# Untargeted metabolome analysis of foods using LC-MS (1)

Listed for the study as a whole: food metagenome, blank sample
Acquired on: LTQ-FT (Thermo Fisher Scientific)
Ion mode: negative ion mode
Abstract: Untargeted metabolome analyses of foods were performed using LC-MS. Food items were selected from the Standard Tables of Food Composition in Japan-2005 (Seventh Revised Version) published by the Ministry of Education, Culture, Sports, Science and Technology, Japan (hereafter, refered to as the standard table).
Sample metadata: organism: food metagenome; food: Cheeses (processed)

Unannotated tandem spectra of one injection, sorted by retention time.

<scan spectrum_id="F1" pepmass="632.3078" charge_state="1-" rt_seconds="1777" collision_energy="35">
<mz>597.4334 598.4114 614.4071 615.3456</mz>
<intensity>53 100 54 84</intensity>
</scan>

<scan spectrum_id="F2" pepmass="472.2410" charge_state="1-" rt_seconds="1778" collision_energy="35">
<mz>339.3047 340.3766 357.3264 436.2310 454.2790 455.2891</mz>
<intensity>27 7 37 5 100 12</intensity>
</scan>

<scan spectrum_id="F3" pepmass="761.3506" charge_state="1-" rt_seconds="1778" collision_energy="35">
<mz>597.3844 615.4120 725.3583 743.3714</mz>
<intensity>37 5 15 100</intensity>
</scan>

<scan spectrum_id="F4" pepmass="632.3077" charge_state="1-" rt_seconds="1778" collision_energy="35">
<mz>597.4269 598.4262 614.3835 615.3527</mz>
<intensity>60 100 72 89</intensity>
</scan>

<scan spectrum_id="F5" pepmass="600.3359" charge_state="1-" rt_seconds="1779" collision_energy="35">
<mz>241.1107 243.1882 244.2311 340.0999 453.3911 454.3073 472.3843 582.3536 583.3576 584.4135</mz>
<intensity>100 35 12 59 12 18 12 32 76 22</intensity>
</scan>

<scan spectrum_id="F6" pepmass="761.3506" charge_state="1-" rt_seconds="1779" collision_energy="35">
<mz>597.3647 598.4763 615.3392 725.3984 726.4620 743.3966 744.3615</mz>
<intensity>29 10 6 12 5 100 33</intensity>
</scan>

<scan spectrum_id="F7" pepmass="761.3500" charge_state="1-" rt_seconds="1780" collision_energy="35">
<mz>597.3724 615.3820 725.3522 743.3412</mz>
<intensity>34 5 16 100</intensity>
</scan>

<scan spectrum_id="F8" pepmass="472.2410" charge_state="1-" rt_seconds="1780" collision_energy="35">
<mz>339.2748 340.3436 357.2788 436.3260 454.2957 455.3322</mz>
<intensity>29 7 40 5 100 13</intensity>
</scan>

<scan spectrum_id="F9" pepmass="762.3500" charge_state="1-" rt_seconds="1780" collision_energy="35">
<mz>597.4108 598.3964 615.4357 725.4127 726.3572 743.4025 744.4499</mz>
<intensity>30 17 6 12 8 100 61</intensity>
</scan>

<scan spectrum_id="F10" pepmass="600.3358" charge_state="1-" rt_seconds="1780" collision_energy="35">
<mz>241.0970 242.1148 243.2460 244.1790 340.2120 453.3478 454.3051 582.3273 583.3358 584.4388</mz>
<intensity>100 11 31 11 48 11 17 30 62 15</intensity>
</scan>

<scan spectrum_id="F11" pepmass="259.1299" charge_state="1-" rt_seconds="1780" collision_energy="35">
<mz>128.0207 130.1297 241.1370</mz>
<intensity>6 4 100</intensity>
</scan>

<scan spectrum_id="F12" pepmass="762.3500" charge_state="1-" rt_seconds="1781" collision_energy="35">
<mz>597.3674 598.4844 615.4073 725.3846 726.4476 743.3971 744.3735</mz>
<intensity>28 11 5 14 6 100 41</intensity>
</scan>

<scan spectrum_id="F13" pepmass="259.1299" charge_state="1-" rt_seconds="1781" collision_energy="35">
<mz>127.9319 130.0239 241.0916</mz>
<intensity>6 4 100</intensity>
</scan>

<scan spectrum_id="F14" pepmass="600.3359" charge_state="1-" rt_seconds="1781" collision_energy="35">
<mz>241.1529 242.0554 243.1791 340.3310 453.4183 454.3114 472.3833 582.3301 583.3669 584.4864</mz>
<intensity>100 17 33 41 12 21 13 32 78 19</intensity>
</scan>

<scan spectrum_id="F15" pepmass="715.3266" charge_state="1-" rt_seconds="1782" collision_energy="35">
<mz>339.2721 454.2811 582.3573 600.4370 679.3738 697.3942 698.3962</mz>
<intensity>8 32 5 6 13 100 19</intensity>
</scan>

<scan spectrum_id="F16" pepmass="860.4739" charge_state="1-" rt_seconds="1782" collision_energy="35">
<mz>430.0315 529.2772 581.3578 678.4305 762.3774 812.0004 816.5731 837.8944 842.4447 851.2460</mz>
<intensity>23 26 24 32 51 50 43 29 100 31</intensity>
</scan>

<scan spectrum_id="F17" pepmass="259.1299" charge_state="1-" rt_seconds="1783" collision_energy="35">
<mz>128.0300 130.0954 241.2111</mz>
<intensity>7 5 100</intensity>
</scan>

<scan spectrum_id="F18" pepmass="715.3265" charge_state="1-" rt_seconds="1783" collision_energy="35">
<mz>339.3177 454.3748 600.4813 679.3686 680.3831 697.3873 698.4188</mz>
<intensity>9 28 4 13 5 100 15</intensity>
</scan>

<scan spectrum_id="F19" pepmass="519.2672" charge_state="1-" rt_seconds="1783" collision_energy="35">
<mz>197.0734 241.1380 259.1827 439.2230 474.2087 500.3443 501.3585 509.7752</mz>
<intensity>5 34 100 4 4 12 15 5</intensity>
</scan>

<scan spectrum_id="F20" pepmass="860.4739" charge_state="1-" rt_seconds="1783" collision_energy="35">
<mz>427.1764 556.2557 597.3702 678.8702 762.3693 809.1169 816.2153 830.5287 842.4420 843.3262</mz>
<intensity>17 17 18 40 28 14 15 23 100 17</intensity>
</scan>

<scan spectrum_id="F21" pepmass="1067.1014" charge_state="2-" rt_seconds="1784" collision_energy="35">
<mz>1005.6130 1023.5836</mz>
<intensity>6 100</intensity>
</scan>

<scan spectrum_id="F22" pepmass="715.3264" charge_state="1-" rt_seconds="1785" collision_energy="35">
<mz>339.2663 454.3546 582.3510 600.3849 679.3844 697.3857 698.3594</mz>
<intensity>7 31 4 6 15 100 14</intensity>
</scan>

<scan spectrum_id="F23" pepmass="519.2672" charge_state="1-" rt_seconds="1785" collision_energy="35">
<mz>197.0016 241.1015 259.1884 439.1017 501.3322</mz>
<intensity>9 24 100 5 14</intensity>
</scan>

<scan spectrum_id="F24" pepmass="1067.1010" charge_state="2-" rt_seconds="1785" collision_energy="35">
<mz>877.4335 1005.4915 1023.5798</mz>
<intensity>4 6 100</intensity>
</scan>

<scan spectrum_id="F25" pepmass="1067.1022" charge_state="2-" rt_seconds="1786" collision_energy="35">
<mz>645.3910 709.4180 877.4592 1005.5752 1023.6028</mz>
<intensity>5 5 5 6 100</intensity>
</scan>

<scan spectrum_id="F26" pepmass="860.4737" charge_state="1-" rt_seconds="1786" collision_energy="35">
<mz>562.4667 678.7402 708.3859 713.5229 744.1160 762.3365 798.1268 816.3361 824.5948 842.1871</mz>
<intensity>15 18 14 21 14 23 25 66 14 100</intensity>
</scan>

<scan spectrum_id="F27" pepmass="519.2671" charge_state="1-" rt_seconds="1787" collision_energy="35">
<mz>241.1521 259.1839 500.2237 501.2150</mz>
<intensity>18 100 13 8</intensity>
</scan>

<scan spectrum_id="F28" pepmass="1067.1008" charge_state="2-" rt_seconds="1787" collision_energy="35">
<mz>645.3884 877.5587 1005.5286 1023.5415</mz>
<intensity>4 5 8 100</intensity>
</scan>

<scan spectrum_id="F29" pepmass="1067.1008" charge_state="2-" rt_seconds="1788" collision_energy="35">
<mz>877.3876 1005.5054 1023.6458</mz>
<intensity>4 7 100</intensity>
</scan>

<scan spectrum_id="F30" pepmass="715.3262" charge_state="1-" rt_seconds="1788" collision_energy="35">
<mz>339.2739 454.2851 455.3500 600.3954 679.3881 680.3694 697.3917 698.3845</mz>
<intensity>6 32 8 4 12 8 100 49</intensity>
</scan>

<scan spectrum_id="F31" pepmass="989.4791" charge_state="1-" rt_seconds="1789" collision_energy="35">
<mz>909.5922 970.8873 971.5581</mz>
<intensity>9 12 100</intensity>
</scan>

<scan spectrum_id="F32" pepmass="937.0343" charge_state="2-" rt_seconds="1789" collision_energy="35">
<mz>678.2045 810.4973 811.2238 859.3490 916.3372 917.1489 928.5610 1356.7827 1357.7775 1515.8534</mz>
<intensity>97 34 34 16 100 21 32 50 38 17</intensity>
</scan>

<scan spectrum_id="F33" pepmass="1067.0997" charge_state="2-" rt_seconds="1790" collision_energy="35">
<mz>877.5260 1005.5597 1023.5610</mz>
<intensity>5 8 100</intensity>
</scan>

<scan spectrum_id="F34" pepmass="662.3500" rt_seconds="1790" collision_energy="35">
<mz>516.3427 622.9139 626.4449 644.4046</mz>
<intensity>10 20 11 100</intensity>
</scan>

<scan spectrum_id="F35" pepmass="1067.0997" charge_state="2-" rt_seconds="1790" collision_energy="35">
<mz>877.4904 1005.5105 1023.5546 1024.6420 1996.3738</mz>
<intensity>6 7 100 26 7</intensity>
</scan>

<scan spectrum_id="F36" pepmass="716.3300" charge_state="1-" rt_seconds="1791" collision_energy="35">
<mz>339.2603 454.3055 455.3439 679.3964 680.4048 697.3692 698.3838 699.4072</mz>
<intensity>7 28 6 10 9 100 48 5</intensity>
</scan>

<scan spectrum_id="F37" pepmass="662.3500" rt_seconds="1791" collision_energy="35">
<mz>257.1059 258.1746 516.3292 622.9951 626.4267 644.4379</mz>
<intensity>5 4 11 21 15 100</intensity>
</scan>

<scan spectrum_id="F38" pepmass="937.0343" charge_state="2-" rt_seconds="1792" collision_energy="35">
<mz>340.3340 678.1458 746.6930 810.4995 811.1600 916.3615 928.6247 1356.7881 1357.8429 1515.8375</mz>
<intensity>12 80 17 36 14 100 11 49 28 17</intensity>
</scan>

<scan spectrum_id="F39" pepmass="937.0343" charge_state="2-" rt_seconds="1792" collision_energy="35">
<mz>340.2437 583.4073 678.2049 766.1827 810.8152 916.3648 928.6348 1356.7653 1357.7853 1515.8175</mz>
<intensity>15 12 96 13 53 100 44 48 34 17</intensity>
</scan>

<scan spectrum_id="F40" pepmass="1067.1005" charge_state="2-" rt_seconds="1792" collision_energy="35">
<mz>877.4879 1005.5500 1023.5298 1024.5824 1998.7179</mz>
<intensity>5 8 100 24 5</intensity>
</scan>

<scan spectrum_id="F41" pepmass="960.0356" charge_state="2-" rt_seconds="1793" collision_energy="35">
<mz>420.3235 442.3881 534.3780 539.4854 556.4537 574.4050 912.5935 930.6170 942.4318 943.4266</mz>
<intensity>32 8 7 16 11 8 10 100 83 15</intensity>
</scan>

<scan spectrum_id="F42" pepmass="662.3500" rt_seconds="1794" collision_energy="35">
<mz>257.1196 516.4241 622.9210 626.4090 644.4077</mz>
<intensity>4 11 20 12 100</intensity>
</scan>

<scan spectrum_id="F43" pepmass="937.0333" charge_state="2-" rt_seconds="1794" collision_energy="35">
<mz>340.3740 678.1224 746.6744 810.8658 859.3380 916.3548 928.4792 1356.6506 1357.7821 1515.7426</mz>
<intensity>13 68 13 44 17 100 23 44 20 14</intensity>
</scan>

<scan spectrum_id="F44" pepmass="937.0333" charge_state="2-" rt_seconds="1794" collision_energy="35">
<mz>678.1930 746.7307 810.5444 811.1766 859.2891 916.3757 928.4350 929.1555 1356.7755 1357.8361</mz>
<intensity>94 18 28 25 22 100 32 20 53 29</intensity>
</scan>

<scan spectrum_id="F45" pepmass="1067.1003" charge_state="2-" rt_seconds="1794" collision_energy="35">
<mz>877.5079 1005.5444 1023.5787 1024.5640</mz>
<intensity>5 7 100 19</intensity>
</scan>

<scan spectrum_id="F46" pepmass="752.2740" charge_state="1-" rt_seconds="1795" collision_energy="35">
<mz>291.1524 402.1482 420.3296 531.2937 549.3380 567.3338 717.4313 733.5812 734.3842 735.4409</mz>
<intensity>24 22 23 15 83 21 11 18 52 100</intensity>
</scan>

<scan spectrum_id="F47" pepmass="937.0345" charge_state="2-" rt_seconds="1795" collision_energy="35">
<mz>678.1936 746.4575 810.7956 859.2898 916.0651 916.6967 928.5574 1356.7404 1357.7861 1515.7959</mz>
<intensity>100 14 42 18 69 44 21 59 28 18</intensity>
</scan>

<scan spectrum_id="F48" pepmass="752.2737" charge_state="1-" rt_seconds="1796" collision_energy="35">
<mz>291.1968 402.3084 420.2706 531.2119 549.3364 567.3347 717.3126 733.5895 734.4543 735.3427</mz>
<intensity>29 23 27 19 98 20 9 14 73 100</intensity>
</scan>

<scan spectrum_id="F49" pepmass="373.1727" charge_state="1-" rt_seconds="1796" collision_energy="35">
<mz>145.0586 210.0017 224.0579 227.1647 242.1591 337.2600 355.2021 356.2694</mz>
<intensity>11 10 29 4 25 4 100 61</intensity>
</scan>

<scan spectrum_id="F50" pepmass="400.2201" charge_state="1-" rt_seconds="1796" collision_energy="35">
<mz>267.2577 285.2143 382.2146</mz>
<intensity>22 100 16</intensity>
</scan>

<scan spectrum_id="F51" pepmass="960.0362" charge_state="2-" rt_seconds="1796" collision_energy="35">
<mz>420.3934 442.3314 539.5059 556.4534 574.2552 693.4224 912.5179 930.5075 942.4355 943.5938</mz>
<intensity>22 9 13 8 9 8 11 100 79 14</intensity>
</scan>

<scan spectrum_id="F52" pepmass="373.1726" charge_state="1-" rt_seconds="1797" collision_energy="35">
<mz>145.0905 210.1142 224.0924 227.1152 242.1046 355.2367 356.3000</mz>
<intensity>9 9 31 6 25 100 60</intensity>
</scan>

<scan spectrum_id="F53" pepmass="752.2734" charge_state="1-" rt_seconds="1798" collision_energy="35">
<mz>291.2063 402.2017 420.2557 531.2456 549.3054 567.3699 717.2960 733.5512 734.3417 735.3625</mz>
<intensity>26 20 21 15 82 17 10 10 55 100</intensity>
</scan>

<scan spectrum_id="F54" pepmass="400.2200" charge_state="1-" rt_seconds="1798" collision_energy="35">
<mz>267.2297 285.2290 382.2331</mz>
<intensity>22 100 19</intensity>
</scan>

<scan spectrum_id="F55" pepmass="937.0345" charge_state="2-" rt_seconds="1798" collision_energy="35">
<mz>678.2183 679.1295 810.6146 811.2977 859.7709 916.4011 917.1613 928.7416 1356.7638 1357.7443</mz>
<intensity>77 15 31 32 14 100 24 73 39 37</intensity>
</scan>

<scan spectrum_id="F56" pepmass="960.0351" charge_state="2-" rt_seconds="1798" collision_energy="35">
<mz>420.3589 442.4059 539.2674 556.4337 574.4059 693.5286 912.5444 930.5391 942.4684 943.5151</mz>
<intensity>23 8 16 8 11 10 14 100 75 14</intensity>
</scan>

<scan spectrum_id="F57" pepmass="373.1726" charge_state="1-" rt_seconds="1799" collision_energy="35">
<mz>145.0603 210.1299 224.0803 227.1723 242.0213 338.1545 355.1942 356.2761</mz>
<intensity>10 11 33 5 29 6 100 68</intensity>
</scan>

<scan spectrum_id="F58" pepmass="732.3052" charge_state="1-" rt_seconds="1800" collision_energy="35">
<mz>369.2993 467.3438 696.3078 714.3577</mz>
<intensity>6 10 4 100</intensity>
</scan>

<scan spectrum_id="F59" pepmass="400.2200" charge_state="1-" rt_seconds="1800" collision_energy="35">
<mz>267.2349 285.1992 382.2091</mz>
<intensity>19 100 18</intensity>
</scan>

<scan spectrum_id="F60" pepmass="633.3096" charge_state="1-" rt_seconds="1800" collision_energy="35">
<mz>597.3165 598.3791 614.3817 615.3544</mz>
<intensity>63 60 100 73</intensity>
</scan>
